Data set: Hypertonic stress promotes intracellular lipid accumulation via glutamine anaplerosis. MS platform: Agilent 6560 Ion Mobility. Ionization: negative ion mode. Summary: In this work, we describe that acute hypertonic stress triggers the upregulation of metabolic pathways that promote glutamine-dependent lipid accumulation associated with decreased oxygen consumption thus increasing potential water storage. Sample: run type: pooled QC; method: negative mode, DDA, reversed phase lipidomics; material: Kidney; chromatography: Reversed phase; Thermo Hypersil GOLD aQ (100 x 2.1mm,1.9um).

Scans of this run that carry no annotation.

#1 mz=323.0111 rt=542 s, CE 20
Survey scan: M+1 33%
106.9358:5|116.9911:15|144.0055:7|151.0002:30|170.0173:6|178.9866:88|184.0777:31|197.8793:6|210.0764:30|232.9998:26|235.0030:22|236.9933:50|246.1233:5|254.9892:100|255.0078:84|255.0498:5|266.7068:7|274.9572:6|276.8571:8|292.9941:5|302.9622:7|304.1434:6

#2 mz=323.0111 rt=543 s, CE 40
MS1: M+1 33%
113.9946:10|115.0083:6|133.0055:25|137.1061:9|154.9275:12|164.9244:7|167.0122:100|169.1074:7|181.8511:11|187.0616:10|207.9419:15|214.9868:59|233.8285:10|241.8387:10|247.7460:7|256.0892:10|271.2627:14|272.3116:21|273.7421:7|291.1106:7|307.3152:7|307.9570:7

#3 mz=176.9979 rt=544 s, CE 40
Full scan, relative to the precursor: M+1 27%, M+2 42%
107.0760:63|111.8909:26|121.9845:37|122.0229:26|126.1161:47|133.0774:31|137.1060:26|149.1716:100|154.9491:63|157.1074:26|158.0633:32|161.0628:57|162.9863:26|165.0229:60

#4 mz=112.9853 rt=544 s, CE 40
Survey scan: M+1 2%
103.9766:100

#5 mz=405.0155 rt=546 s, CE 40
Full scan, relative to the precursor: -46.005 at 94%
121.0075:39|128.9945:28|147.8526:7|163.2054:13|178.9787:64|190.9898:37|200.9975:69|209.0073:45|212.9924:30|231.9767:32|235.2076:6|236.9961:33|240.9635:37|240.9836:35|252.9906:100|272.9852:40|273.0010:43|319.1242:38|338.0731:5|383.8109:6|387.4773:14|390.7010:13

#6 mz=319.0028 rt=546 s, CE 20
105.9422:5|118.9939:63|130.9881:18|132.9899:10|166.9943:100|173.0038:93|179.0093:34|186.9962:35|201.0907:7|214.9905:43|215.0174:7|218.9722:55|232.9787:13|243.2141:55|248.1346:5|248.9771:35|252.0014:23|255.0093:54|258.9980:74|279.0056:58|315.9211:5|317.3130:5

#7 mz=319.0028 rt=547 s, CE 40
116.9952:100|117.0291:4|117.1114:5|128.9892:27|154.1841:3|158.1462:4|178.9442:2|184.9889:38|189.0125:60|189.0423:4|197.0244:4|214.9008:4|228.8315:2|230.1166:2|232.9845:46|233.0159:7|243.0013:3|270.7534:2|272.1797:3|291.8167:3|294.9493:3|301.8438:5

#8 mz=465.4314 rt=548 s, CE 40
107.9701:8|124.9790:20|173.8335:75|212.9934:100|215.0317:73|221.0545:33|226.9279:16|228.9906:91|241.0247:21|245.9979:8|265.0177:25|269.2779:13|282.9955:48|290.9815:87|294.9792:19|300.9933:10|325.9727:54|370.8849:7|374.0520:9|389.8932:20|406.4069:14|465.4336:85

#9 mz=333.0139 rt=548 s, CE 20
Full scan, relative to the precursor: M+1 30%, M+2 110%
116.0040:83|120.0231:40|128.9970:57|131.0119:36|140.9976:55|145.9605:6|162.1633:9|191.0291:9|201.2386:8|204.9902:34|208.9998:92|209.7809:7|212.9968:38|226.2106:21|229.0105:54|237.8060:11|239.8854:6|244.9802:94|246.7401:16|272.9931:45|313.0047:100|313.0541:7

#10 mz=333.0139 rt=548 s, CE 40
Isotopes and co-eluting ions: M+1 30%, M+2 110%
116.9947:77|123.0119:9|137.0006:65|140.9929:94|145.0044:99|145.0251:12|164.9917:79|181.0052:69|182.9841:81|185.0131:100|185.0437:8|203.1717:11|204.9849:44|232.9946:13|257.8671:11|269.0398:8|273.7957:25|273.8571:20|289.9236:7|309.3680:11|313.7122:9|327.9979:12

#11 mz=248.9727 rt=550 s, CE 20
140.9928:54|160.9995:100|161.0496:5|169.1435:8|185.0130:4|208.1926:12|213.7728:4|228.9842:63

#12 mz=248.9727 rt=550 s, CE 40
106.0997:100|155.9157:82|163.9525:46|201.1154:73|203.2609:65

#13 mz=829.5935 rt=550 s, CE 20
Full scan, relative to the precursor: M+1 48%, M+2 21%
146.9871:18|193.1213:21|241.2178:32|248.9919:11|302.2712:100|303.2709:9|327.1092:12|377.2042:11|395.2215:27|595.0205:14|680.4808:16|702.9918:12|745.0699:17|749.0344:10|751.5610:62|752.5708:12|769.5740:81|770.5670:17|789.0836:10|811.0596:12|812.0600:15|829.5930:21

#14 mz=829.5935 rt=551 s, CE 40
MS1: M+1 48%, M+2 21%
200.0008:30|224.0681:19|241.2177:68|248.9737:17|266.9838:29|287.0098:11|302.2693:100|329.9913:10|336.9934:11|365.3020:19|386.0296:16|392.2552:22|392.9731:17|416.0222:12|428.0675:14|447.0160:22|479.9817:15|488.9945:23|543.0213:14|593.4611:12|685.0208:9|708.5048:9

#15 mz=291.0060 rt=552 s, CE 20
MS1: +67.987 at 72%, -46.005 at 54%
113.0020:28|122.9309:7|154.8323:5|160.0745:39|168.9809:31|181.0152:4|197.9576:5|199.0135:6|204.9911:100|206.2208:5|207.8968:4|216.0919:4|218.1462:4|221.1120:12|226.2675:5|232.1092:4|250.9908:40|251.0237:7|253.2098:12|259.2479:13|269.9302:6|277.9341:11

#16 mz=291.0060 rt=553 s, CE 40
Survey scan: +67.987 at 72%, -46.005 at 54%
116.9963:59|117.0225:5|118.8713:5|128.9946:43|132.1525:6|141.9270:5|142.9395:5|154.1841:7|154.9766:100|178.9911:90|207.0555:6|223.9145:6|230.0692:5|236.8312:7|237.7310:13|244.8650:7|250.2311:5|252.1818:6|263.8190:9|266.9113:10|269.1881:6|282.0237:7

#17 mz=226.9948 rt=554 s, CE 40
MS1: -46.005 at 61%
102.0248:16|110.1157:14|116.9835:12|124.0204:15|142.8231:12|143.8637:12|143.8887:18|156.1242:22|157.9934:10|160.8070:16|162.0261:16|170.2078:25|172.1227:15|173.7939:10|182.1536:12|184.8540:21|189.2320:100|212.9196:22|213.0160:18|218.0579:17|218.8708:10|222.2787:10

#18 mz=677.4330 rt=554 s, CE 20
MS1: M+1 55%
104.9961:7|112.9866:17|196.9991:6|247.0026:11|297.0310:9|341.0031:9|365.3364:8|409.3138:10|410.0034:6|414.9770:13|416.9977:13|443.8068:6|452.9905:12|468.0174:6|470.0339:7|471.2648:17|485.0385:6|526.0293:9|556.9659:13|576.0533:6|659.5016:6|677.4350:100

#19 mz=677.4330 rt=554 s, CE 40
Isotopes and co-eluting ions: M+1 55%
132.0093:8|164.9965:12|212.9932:8|214.9919:17|223.0011:11|241.9913:17|281.9893:10|307.0245:8|356.0287:8|360.9758:14|409.0055:11|409.3114:12|409.3362:15|428.9962:15|444.9749:13|453.0002:8|453.9993:10|471.2646:100|472.2736:22|473.0015:8|619.0273:15|677.4304:54

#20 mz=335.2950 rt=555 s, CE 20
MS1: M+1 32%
108.9897:16|121.0643:26|138.0222:2|138.8581:2|158.8379:2|183.0180:2|197.1171:1|207.0014:17|218.8091:1|229.0111:19|231.9970:17|238.0205:1|254.9868:8|255.9863:18|266.9832:6|279.8696:1|291.9126:3|295.1464:2|306.2267:1|314.3349:5|317.2897:18|335.2967:100

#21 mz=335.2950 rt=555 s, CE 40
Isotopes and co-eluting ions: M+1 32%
101.9808:4|107.0472:4|116.9963:100|131.9648:7|164.0595:9|189.2362:6|214.1644:5|242.7915:61|242.9049:5|248.9568:5|256.7183:9|258.8786:8|279.2050:4|289.8662:4|296.6996:13|300.9143:4|305.8983:5|311.8373:5|321.0211:4|326.6770:7|326.9787:9|332.0021:15

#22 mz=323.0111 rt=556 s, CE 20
118.9891:76|123.8847:6|125.9227:18|154.0891:6|166.9937:100|178.9914:33|199.0011:48|199.2510:8|205.0095:70|211.0003:19|216.9744:58|219.0031:70|219.0315:7|221.0003:8|223.0053:30|230.0164:7|242.9840:18|252.9848:94|253.0181:9|254.9886:16|280.2225:13|320.6723:8

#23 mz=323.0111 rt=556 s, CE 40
116.9927:27|125.9875:100|126.0108:8|127.9971:9|128.9947:32|141.8318:11|143.0078:89|156.0501:7|184.9853:66|185.0130:10|204.0349:8|212.7928:6|214.9909:81|239.9931:12|249.1434:6|252.9907:46|281.8661:6|283.3157:6|289.9501:8|292.9826:6|294.9792:7|313.2509:9

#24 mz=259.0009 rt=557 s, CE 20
101.9687:3|103.1234:8|116.0648:4|117.9255:4|119.8722:3|124.8387:5|131.9625:18|132.9878:100|156.8066:4|158.8363:3|175.8049:4|176.0032:7|191.0006:12|199.2167:8|203.1798:3|218.9887:74|223.9613:3|228.2376:3|233.1446:4|246.9586:4

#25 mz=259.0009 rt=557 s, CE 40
115.0177:48|124.0980:35|130.0150:100|131.0995:31|142.0928:27|143.9346:24|154.0028:37|158.2032:24|166.8409:69|166.9127:34|167.0566:34|180.1577:24|182.8746:27|188.1029:32|189.2027:44|198.0260:27|211.2538:27|227.2145:34|236.9382:37|243.9461:25|249.8350:25|256.1838:37

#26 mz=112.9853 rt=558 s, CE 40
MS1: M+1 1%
108.4294:100

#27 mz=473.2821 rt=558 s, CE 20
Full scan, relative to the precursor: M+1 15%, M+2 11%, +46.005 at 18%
116.9954:32|178.0126:21|184.9996:25|187.1328:5|190.1831:4|237.9990:5|242.9842:11|250.9749:14|257.0015:4|259.9986:4|268.9997:4|295.2601:12|298.9884:15|327.0168:12|344.0090:10|345.0256:7|349.0007:24|353.1528:4|357.0055:4|361.9275:4|428.2521:3|473.2805:100

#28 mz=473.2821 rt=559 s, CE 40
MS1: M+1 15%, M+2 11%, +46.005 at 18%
205.1607:100|210.9954:29|222.0188:29|228.9907:8|237.0413:7|251.2716:8|255.1994:32|258.0100:15|262.9910:6|273.7397:7|284.9931:24|289.0072:14|295.2479:8|301.0078:6|330.1526:5|352.9843:26|368.9807:28|378.7263:8|388.4091:9|400.4781:7|457.2576:35|473.2769:28

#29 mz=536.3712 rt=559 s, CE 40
112.9841:37|135.0824:40|166.0253:34|191.0302:30|203.9981:14|241.0078:14|252.9890:16|255.0057:25|263.0074:20|273.0361:32|300.0001:12|306.9999:27|314.0235:16|317.0033:31|338.9899:13|339.3275:100|340.3337:24|342.9771:26|344.9984:23|351.9844:19|352.9819:33|390.9722:14

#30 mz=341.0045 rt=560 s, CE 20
115.8881:12|115.9255:39|121.0658:71|130.1459:9|140.9996:36|158.8162:10|164.0808:7|207.1715:100|213.0109:23|224.8616:9|236.9936:79|237.0088:76|240.9864:91|251.2054:19|252.9935:25|253.2213:56|260.1384:21|260.9755:53|268.1624:9|278.1487:15|280.9785:51|281.0018:64

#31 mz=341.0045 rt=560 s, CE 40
116.9935:70|117.0237:4|117.8963:9|123.9004:5|128.9939:50|129.0205:4|134.0021:100|134.9812:6|135.9946:19|136.8335:4|137.9460:5|184.9842:100|205.9513:5|235.8104:4|241.9750:68|242.1578:4|243.7456:4|261.9529:15|267.0703:7|295.0210:4|302.8271:9|306.2024:5

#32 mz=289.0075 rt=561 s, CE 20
102.8482:4|102.9082:5|141.1265:13|144.0723:4|156.9153:4|177.9689:5|179.0373:9|179.1024:8|179.1257:13|179.1816:11|198.9977:40|200.1649:7|207.1246:4|221.0021:27|228.9841:100|230.8019:4|241.2202:4|247.0296:8|247.8937:4|260.8738:5|263.1192:6|270.1358:14

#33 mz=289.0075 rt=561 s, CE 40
106.1069:3|108.8461:3|116.9956:100|117.0399:4|118.8637:3|119.0120:11|124.0204:3|138.8868:6|142.9935:4|145.0253:3|155.8681:22|173.0008:61|191.1300:3|199.7814:8|205.9813:4|210.1638:5|214.8384:6|218.9536:3|222.9064:5|243.0025:11|253.0217:5|256.9079:6

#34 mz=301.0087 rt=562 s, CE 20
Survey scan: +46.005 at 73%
123.0079:35|128.1427:4|157.9934:3|167.8799:4|170.9252:4|174.0759:3|177.0296:41|190.0152:43|190.7793:4|204.9821:48|215.2342:4|216.9888:89|232.9882:16|233.1326:8|234.9772:40|259.1472:9|260.9935:49|261.8687:11|261.9644:5|278.7636:4|281.0041:100|292.7053:93

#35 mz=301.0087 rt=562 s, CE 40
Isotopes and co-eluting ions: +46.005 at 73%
108.9877:82|118.1446:7|122.1228:5|128.9952:62|145.0128:7|149.9653:7|160.8114:9|185.9517:5|200.2237:7|200.9132:7|209.1260:5|209.9525:8|216.0817:6|218.9480:14|227.2512:7|240.9960:100|241.0393:6|249.9342:6|283.3214:8|292.8037:7|297.7380:27|297.9723:8

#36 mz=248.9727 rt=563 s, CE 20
109.9490:3|119.1481:3|216.0102:2|248.9712:100

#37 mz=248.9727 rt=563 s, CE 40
219.2362:100

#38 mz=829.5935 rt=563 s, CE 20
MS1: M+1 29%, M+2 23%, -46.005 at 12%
243.1205:26|302.2704:100|311.2561:19|316.2819:45|318.3055:32|349.9958:37|405.2363:21|444.0389:27|454.9909:26|460.0109:18|466.2947:28|470.9999:43|513.0098:20|574.9688:22|593.9752:19|606.0236:20|616.0035:20|665.0514:42|751.5551:62|769.5740:38|770.5723:36|773.0318:25

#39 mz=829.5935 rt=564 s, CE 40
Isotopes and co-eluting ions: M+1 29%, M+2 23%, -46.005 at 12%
104.9959:29|194.0021:18|224.0684:37|241.2188:83|244.9850:27|258.2805:17|294.9757:20|302.2699:100|379.3701:31|387.0596:15|402.9915:19|412.9908:14|424.9829:30|428.9805:14|449.9909:26|469.0088:13|473.2819:13|492.9842:23|500.9962:18|507.9764:23|524.8812:15|630.0610:16

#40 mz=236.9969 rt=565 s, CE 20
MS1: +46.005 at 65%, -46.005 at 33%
104.0221:4|143.9346:3|146.9155:10|154.9883:100|161.0229:32|162.1722:6|168.0375:6|170.0309:4|176.0550:3|177.8066:4|178.8745:5|178.9722:6|190.8562:3|191.1982:6|192.9706:7|200.1255:3|207.0705:6|214.7906:8|215.2240:5|217.0094:96|227.8544:3|230.9454:3

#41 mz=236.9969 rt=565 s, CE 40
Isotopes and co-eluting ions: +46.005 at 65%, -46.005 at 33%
104.8820:34|108.9875:31|111.0590:24|122.0728:58|122.9888:71|127.9358:19|134.0739:15|135.9081:15|139.9418:36|153.1327:100|154.1756:22|167.8483:17|174.9210:34|176.1354:89|186.8857:19|188.0662:22|192.2179:22|195.1986:15|212.8232:17|217.0385:24|217.9306:74|223.1816:27

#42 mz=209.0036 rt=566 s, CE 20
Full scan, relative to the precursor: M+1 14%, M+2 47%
110.1120:17|119.8550:29|119.9007:66|122.1036:46|128.9731:91|134.0538:20|136.0254:39|138.0358:22|146.0025:37|148.0894:44|154.0071:20|170.0173:22|170.0536:44|173.1780:20|175.8234:51|176.0724:34|178.0988:20|178.1127:27|181.1228:18|182.9238:26|189.0021:100|205.0642:17

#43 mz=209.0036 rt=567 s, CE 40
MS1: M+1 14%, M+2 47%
111.9915:62|112.8985:38|125.1094:35|126.1590:35|128.8600:100|129.8287:41|139.9788:62|140.9948:21|142.8320:24|145.1593:31|148.9749:17|149.1702:21|154.8626:27|157.0683:39|164.0103:24|165.1567:17|170.8934:28|179.0094:79|186.2397:32|194.9509:48|197.9357:21|203.9058:38

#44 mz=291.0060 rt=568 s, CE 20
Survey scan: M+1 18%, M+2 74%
112.9798:5|118.9016:4|163.0002:23|164.8082:4|166.9905:100|167.0408:5|178.0664:7|179.9223:4|180.2255:11|180.8702:12|186.9973:26|199.9928:5|209.0184:41|209.9874:6|214.8569:5|228.8105:4|231.8223:4|239.0246:6|246.9994:40|250.9774:66|262.8937:5|263.1418:5

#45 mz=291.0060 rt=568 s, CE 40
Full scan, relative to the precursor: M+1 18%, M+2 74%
101.0719:10|110.1300:7|116.9949:100|124.1327:5|132.8889:6|135.9903:23|147.9030:5|152.9518:7|166.0335:7|170.0445:11|196.9681:12|202.9878:57|207.9168:4|210.8496:4|213.0008:4|252.9111:5|258.8282:5|265.9148:4|271.1711:11|272.2772:8|275.0552:5|280.8806:12

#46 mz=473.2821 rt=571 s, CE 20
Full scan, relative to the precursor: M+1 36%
124.9676:14|125.0058:3|168.9906:6|178.9970:4|233.0163:6|237.2550:3|238.2995:1|248.3099:3|262.0419:1|267.1389:6|268.0475:6|286.0139:5|326.2310:1|328.9774:16|353.0337:1|371.7357:1|383.8586:1|410.8344:1|414.0088:4|422.4647:1|441.1611:2|473.2817:100

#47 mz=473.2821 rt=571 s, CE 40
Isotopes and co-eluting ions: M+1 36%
135.0022:22|135.0787:42|152.9954:26|205.1609:94|232.2503:3|247.0042:14|248.9986:16|249.0323:3|287.9339:2|289.9945:27|304.9945:14|388.1751:17|391.2643:4|392.8683:5|398.6878:3|415.1887:17|441.1672:35|441.3076:8|457.2467:60|458.0282:3|458.2516:19|473.2849:100

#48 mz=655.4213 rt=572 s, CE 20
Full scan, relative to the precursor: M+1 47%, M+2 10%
137.0594:70|203.0116:40|239.1269:31|258.0099:74|352.2705:29|353.0009:25|357.2640:31|369.0871:59|375.0945:23|382.9949:56|405.0040:36|438.9850:99|471.0109:37|481.3878:34|493.0038:66|493.0272:40|496.0004:28|514.9920:55|544.5215:27|550.9858:22|574.9653:36|655.4196:100

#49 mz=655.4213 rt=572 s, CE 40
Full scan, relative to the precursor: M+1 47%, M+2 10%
178.9914:32|180.9875:48|185.0291:63|214.1051:100|221.0228:64|232.1782:66|277.1815:61|284.9831:84|290.9875:59|306.9828:67|319.0199:14|327.2342:36|339.0354:18|342.0379:35|372.9965:21|382.9805:26|407.9979:70|410.9901:58|420.9869:29|443.9917:30|463.9916:48|470.0030:17

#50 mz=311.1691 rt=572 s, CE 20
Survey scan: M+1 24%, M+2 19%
130.0986:16|138.0928:2|146.9240:1|155.9905:20|158.9430:1|182.0032:1|182.9905:10|183.0114:27|183.1833:13|195.0039:7|218.2284:1|220.1380:1|254.0508:2|257.7404:1|272.7306:1|287.0673:1|296.6894:1|311.1686:100

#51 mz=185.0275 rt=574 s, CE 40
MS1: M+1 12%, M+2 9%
119.0381:100|132.9010:74|175.8510:62

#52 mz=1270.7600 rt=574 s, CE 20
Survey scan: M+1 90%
148.9839:12|222.1548:12|262.9010:20|439.0110:20|511.4368:11|524.9800:23|560.2068:7|657.4498:11|716.4944:10|731.5829:10|788.9852:9|880.0728:12|997.4951:8|1043.0820:8|1104.0762:9|1135.1699:8|1146.0654:7|1155.0005:6|1224.7592:6|1230.0560:12|1253.0513:7|1270.7588:100

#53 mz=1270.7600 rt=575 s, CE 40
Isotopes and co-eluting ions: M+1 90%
441.0823:67|521.2651:60|570.9428:58|580.9983:47|598.2363:39|639.3797:57|647.4762:74|655.4290:38|656.4312:87|710.4112:32|776.0151:79|795.0281:30|882.9867:88|890.5599:57|919.1061:30|921.0385:100|949.9713:80|952.0073:43|1016.9807:50|1046.5197:54|1110.6924:34|1156.5913:83

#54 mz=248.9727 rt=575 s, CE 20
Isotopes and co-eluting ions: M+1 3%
142.7816:8|169.4038:3|245.0771:7|248.9709:100

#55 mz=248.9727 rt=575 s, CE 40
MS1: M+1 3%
104.6472:79|120.0950:100|132.8022:63

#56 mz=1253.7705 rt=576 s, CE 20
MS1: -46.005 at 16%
655.4200:100|656.4229:12|709.4312:7

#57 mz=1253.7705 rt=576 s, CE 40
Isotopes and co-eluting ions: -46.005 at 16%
108.0219:3|212.9974:2|220.9907:3|221.1522:4|333.9389:2|437.2506:5|655.4209:100|656.4240:8|709.4297:16|763.4378:7|1080.5986:3

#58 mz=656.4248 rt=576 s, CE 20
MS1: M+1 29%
112.9847:20|179.0332:40|179.0791:17|201.0915:39|234.0493:39|281.9949:18|290.0703:21|349.2713:32|367.9716:21|408.3652:35|409.0410:27|424.0119:29|426.0752:40|426.9743:23|431.0099:25|433.0099:39|438.2584:19|452.0125:27|512.9955:31|557.0022:27|620.3168:23|656.4236:100

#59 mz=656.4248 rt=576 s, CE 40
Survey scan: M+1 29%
113.0577:68|124.9865:53|126.9998:46|136.9921:16|140.9980:31|151.0163:26|162.8915:59|164.9940:64|199.0024:51|204.9885:25|215.0253:44|263.9987:40|278.1843:61|302.9871:63|307.0013:53|363.9908:67|378.9946:36|410.0076:60|417.1673:23|433.0349:100|474.9794:34|489.0209:73

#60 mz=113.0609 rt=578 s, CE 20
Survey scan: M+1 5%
100.7436:30|101.8353:41|103.5788:100|104.8892:53|109.8021:47

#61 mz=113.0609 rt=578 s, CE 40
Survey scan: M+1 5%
102.9152:83|103.7422:100

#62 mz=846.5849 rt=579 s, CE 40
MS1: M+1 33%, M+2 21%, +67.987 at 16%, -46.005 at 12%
168.0451:20|184.9905:35|197.0026:20|233.0025:30|242.9859:24|271.0015:30|281.2484:100|282.2514:35|297.2422:66|325.2726:33|327.1103:25|347.0250:27|411.9901:23|423.0158:31|430.0036:28|469.4997:32|480.9823:35|488.9814:20|513.9788:21|531.9634:25|582.9965:31|635.0284:29

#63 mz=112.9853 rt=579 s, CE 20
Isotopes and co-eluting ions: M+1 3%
101.1760:36|102.4080:32|103.7685:100
